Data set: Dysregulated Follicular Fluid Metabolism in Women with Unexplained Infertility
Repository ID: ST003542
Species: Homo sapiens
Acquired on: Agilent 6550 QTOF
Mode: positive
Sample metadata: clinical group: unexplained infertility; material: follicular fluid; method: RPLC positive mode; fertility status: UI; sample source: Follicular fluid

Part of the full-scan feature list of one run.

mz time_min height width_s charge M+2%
283.2623 8.58 3.6e3 19 - -
299.3035 8.58 3.6e3 24 - -
500.2727 8.58 3.4e3 25 - -
385.3021 8.58 3.3e3 16 - -
386.3224 8.58 3.3e3 27 - -
346.3284 8.58 2.9e3 19 - -
550.2740 8.58 2.7e3 24 - -
265.2507 8.58 2.6e3 25 - -
633.2238 8.58 2.5e3 18 - -
522.2539 8.58 2.3e3 19 - -
418.3433 8.58 2.2e3 37 - -
418.3118 8.58 2.1e3 34 - -
489.3473 8.58 2.0e3 16 - -
383.3271 8.58 1.8e3 34 - -
354.2977 8.58 1.7e3 39 - -
490.3500 8.58 1.6e3 60 - -
409.3399 8.58 1.4e3 16 - -
363.3079 8.65 5.1e3 27 - -
300.2879 8.65 4.9e3 29 - -
408.3646 8.65 4.9e3 29 - -
594.2581 8.65 4.2e3 25 - -
348.2876 8.65 3.9e3 27 - -
706.2298 8.65 3.9e3 18 - -
658.2342 8.65 3.5e3 15 - -
399.2513 8.65 3.5e3 19 - -
378.3549 8.65 3.3e3 18 - -
441.3220 8.65 3.3e3 15 - -
237.2196 8.65 3.3e3 84 - -
476.2717 8.65 3.2e3 23 - -
486.3726 8.65 3.2e3 23 - -
358.3287 8.65 2.7e3 18 - -
694.1913 8.65 2.7e3 18 - -
466.3496 8.65 2.6e3 27 - -
652.2168 8.65 2.6e3 18 - -
532.3818 8.65 2.5e3 27 - -
585.2636 8.65 2.4e3 44 - -
660.2326 8.65 2.4e3 15 - -
524.2733 8.65 2.3e3 21 - -
566.2717 8.65 2.2e3 21 - -
295.2609 8.65 1.8e3 32 - -
